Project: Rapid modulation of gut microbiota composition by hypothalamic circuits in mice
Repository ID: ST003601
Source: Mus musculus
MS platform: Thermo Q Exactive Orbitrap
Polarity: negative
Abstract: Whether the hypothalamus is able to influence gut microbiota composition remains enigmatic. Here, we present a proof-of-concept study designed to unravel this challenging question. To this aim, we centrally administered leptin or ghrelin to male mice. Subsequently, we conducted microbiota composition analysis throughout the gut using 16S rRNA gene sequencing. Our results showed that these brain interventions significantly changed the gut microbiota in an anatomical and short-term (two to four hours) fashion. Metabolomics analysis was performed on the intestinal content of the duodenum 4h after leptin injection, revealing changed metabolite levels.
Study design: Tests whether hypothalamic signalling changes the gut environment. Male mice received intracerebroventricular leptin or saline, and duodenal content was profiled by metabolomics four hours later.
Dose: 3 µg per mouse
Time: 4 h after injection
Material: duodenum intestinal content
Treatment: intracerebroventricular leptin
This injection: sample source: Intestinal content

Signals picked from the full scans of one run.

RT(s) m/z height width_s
1624 117.9299 4.5e4 45
1624 163.0411 3.4e4 13
1624 61.9898 2.9e4 19
1627 235.9538 4.9e5 161
1627 315.8334 1.5e5 142
1627 90.9932 1.2e5 26
1627 265.8506 1.1e5 26
1627 157.8844 1.0e5 154
1627 317.8305 1.0e5 65
1627 267.8475 8.3e4 97
1627 183.0006 8.1e4 23
1627 146.9732 8.1e4 132
1627 349.8580 6.1e4 167
1627 154.9294 5.2e4 65
1627 316.9105 4.9e4 183
1627 220.9272 4.9e4 45
1627 207.8374 4.8e4 19
1627 88.0045 4.3e4 48
1627 327.0948 4.3e4 87
1627 224.9998 3.0e4 52
1630 130.9935 4.9e4 68
1630 146.0293 3.9e4 225
1630 144.9787 3.7e4 84
1630 238.8586 3.6e4 58
1633 118.0173 3.4e4 29
1637 140.9873 3.7e5 158
1637 189.9324 1.2e5 145
1637 90.9972 1.1e5 19
1637 220.8736 9.4e4 55
1637 183.0046 7.1e4 42
1637 61.9862 6.6e4 100
1637 453.3047 4.8e4 276
1637 201.9069 4.4e4 61
1640 91.0276 3.3e5 39
1640 374.8800 8.5e4 129
1640 347.8610 8.5e4 129
1640 185.8459 4.1e4 42
1640 157.9719 3.4e4 16
1640 185.0573 3.1e4 32
1643 181.9482 9.1e4 155
1643 125.0368 6.4e4 296
1643 187.1095 5.3e4 155
1643 181.0378 3.5e4 49
1646 125.0257 3.9e4 48
1646 229.9374 3.6e4 52
1646 154.9979 3.1e4 42
1650 159.9730 9.4e4 212
1650 136.9110 7.3e4 177
1650 237.9503 6.8e4 61
1650 237.8614 6.5e4 164
1650 365.8321 4.1e4 93
1650 139.8739 3.7e4 68
1650 127.8713 3.6e4 90
1650 312.9290 2.9e4 29
1653 146.9841 9.9e4 113
1653 170.9453 8.1e4 170
1653 390.8538 5.0e4 80
1653 130.0885 3.9e4 32
1656 182.9819 3.0e5 116
1656 316.9212 2.4e5 171
1656 401.8989 7.2e4 126
1656 187.8549 6.2e4 35
1656 278.8571 5.4e4 103
1656 172.0275 3.6e4 45
1659 186.8941 2.4e4 16
1663 145.9509 7.7e4 196
1663 320.8420 6.1e4 55
1663 280.8544 4.8e4 51
1663 136.0164 3.8e4 32
1663 163.9300 3.5e4 32
1663 85.0047 3.3e4 29
1663 160.9164 2.8e4 93
1666 163.8407 2.0e5 244
1666 92.0351 4.3e4 39
1666 129.9375 3.3e4 125
1669 232.9319 8.3e4 126
1669 224.8276 5.4e4 186
1669 173.0941 3.9e4 19
1669 136.9925 3.4e4 19
1669 229.0879 2.8e4 26
1672 91.0284 2.3e5 10
1672 182.9978 2.0e5 94
1672 363.8345 6.3e4 64
1672 91.0204 5.7e4 67
1672 295.8200 4.2e4 97
1672 220.9271 3.6e4 112
1672 151.9999 3.2e4 51
1675 92.0107 6.7e4 13
1675 205.8403 6.0e4 157
1675 110.0009 3.3e4 26
1675 156.0676 3.3e4 54
1675 146.9246 3.3e4 26
1679 68.9958 8.2e5 45
1679 86.0001 7.9e5 103
1679 208.9351 2.8e5 190
1679 221.8427 8.7e4 77
1679 182.8975 7.9e4 177
1679 262.9373 4.4e4 102
1679 148.9811 4.1e4 35
1679 192.8563 3.1e4 19
